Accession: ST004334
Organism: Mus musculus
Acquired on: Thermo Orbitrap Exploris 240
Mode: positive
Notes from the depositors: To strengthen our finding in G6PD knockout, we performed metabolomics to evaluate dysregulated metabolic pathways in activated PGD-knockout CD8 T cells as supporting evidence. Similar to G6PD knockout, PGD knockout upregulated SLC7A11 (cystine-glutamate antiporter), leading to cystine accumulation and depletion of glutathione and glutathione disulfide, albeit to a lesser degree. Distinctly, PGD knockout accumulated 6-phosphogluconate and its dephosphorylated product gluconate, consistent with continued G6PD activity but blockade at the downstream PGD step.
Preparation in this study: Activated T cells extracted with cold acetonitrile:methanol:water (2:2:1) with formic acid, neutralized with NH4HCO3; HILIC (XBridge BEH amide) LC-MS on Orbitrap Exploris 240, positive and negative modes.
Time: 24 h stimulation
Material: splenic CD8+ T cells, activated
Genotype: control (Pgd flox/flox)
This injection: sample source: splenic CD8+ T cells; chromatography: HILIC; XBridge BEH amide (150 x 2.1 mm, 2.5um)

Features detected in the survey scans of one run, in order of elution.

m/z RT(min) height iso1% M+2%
151.061 9.61 7.1e4 - -
152.054 9.61 5.8e4 - -
194.022 9.63 1.7e5 - -
133.032 9.66 5.0e5 - -
345.046 9.68 5.1e4 - -
270.993 9.70 1.5e5 7 38
176.134 9.70 4.0e4 - -
265.999 9.72 6.8e4 - -
156.042 9.72 4.7e4 - -
202.078 9.75 5.2e5 - -
140.068 9.75 2.8e5 - -
341.012 9.77 6.9e4 - -
152.032 9.79 3.0e5 - -
476.062 9.79 5.1e4 20 -
251.196 9.81 9.1e4 13 -
627.087 9.81 5.4e4 24 -
176.134 9.83 5.6e4 - -
139.123 9.85 5.9e5 - -
454.080 9.85 1.6e5 17 -
189.987 9.85 5.8e4 - -
303.056 9.87 7.0e5 10 -
152.032 9.87 5.5e5 - -
176.143 9.88 6.2e4 - -
176.135 9.90 6.1e4 - -
583.123 9.90 3.8e4 - -
152.032 9.92 5.7e5 - -
144.102 9.92 2.2e5 5 -
202.078 9.94 5.3e5 - -
178.086 9.94 1.8e5 6 -
235.165 9.94 8.3e4 - -
319.030 9.94 5.6e4 - -
163.968 9.95 2.7e5 3 50
157.975 9.95 2.2e5 - -
261.131 9.95 2.2e5 10 -
120.090 9.95 1.1e5 7 -
159.970 9.95 7.2e4 - -
208.990 9.95 4.3e4 - -
162.076 9.95 4.2e4 - -
297.202 9.97 4.6e5 12 -
130.050 9.97 4.4e5 - -
217.105 9.97 3.5e5 - -
165.051 9.97 3.0e5 - -
253.176 9.97 2.6e5 10 -
256.175 9.97 2.3e5 - -
200.023 9.97 1.8e5 5 -
181.028 9.97 1.1e5 - -
167.964 9.97 9.7e4 - -
142.035 9.97 8.5e4 12 12
177.136 9.97 7.7e4 - -
237.944 9.97 6.2e4 - -
605.092 9.97 5.6e4 37 14
307.026 9.97 5.4e4 - -
247.058 9.97 5.1e4 - -
432.098 9.97 4.8e4 - -
227.658 9.97 4.1e4 - -
140.002 9.99 5.2e5 - -
797.244 9.99 4.3e5 32 10
813.218 9.99 1.7e5 36 12
341.228 9.99 1.4e5 15 -
175.001 9.99 8.9e4 - -
253.067 9.99 7.4e4 - -
583.110 9.99 7.0e4 30 14
277.104 9.99 6.6e4 - -
561.128 9.99 5.3e4 30 -
461.125 10.01 1.5e5 24 12
410.104 10.01 4.0e4 - -
259.092 10.03 3.9e5 9 -
168.006 10.03 1.4e5 - -
539.146 10.03 5.8e4 30 -
228.018 10.03 5.7e4 - -
391.101 10.04 5.8e4 19 -
164.070 10.04 4.6e4 - -
165.054 10.06 3.8e5 - -
140.126 10.06 7.1e4 - -
477.102 10.06 6.3e4 - -
212.040 10.09 4.5e4 - -
174.014 10.11 4.4e5 - -
413.083 10.11 4.4e4 - -
204.062 10.13 4.7e4 - -
483.107 10.16 5.1e4 - -
126.022 10.18 2.8e5 - -
528.123 10.18 4.1e4 - -
140.002 10.20 5.7e5 - -
199.001 10.20 5.2e5 - -
200.997 10.20 1.9e5 - -
354.077 10.20 1.3e5 - -
245.124 10.23 1.6e5 6 -
206.992 10.23 7.7e4 - -
219.026 10.23 6.8e4 - -
226.045 10.23 4.3e4 - -
181.033 10.25 4.8e5 - -
157.017 10.25 1.2e5 - -
182.067 10.25 8.3e4 - -
162.008 10.25 8.2e4 - -
263.061 10.25 7.1e4 - -
279.038 10.25 5.1e4 - -
130.097 10.25 5.1e4 - -
321.010 10.25 4.0e4 - -
140.002 10.28 6.0e5 3 -
124.024 10.28 2.7e5 7 -
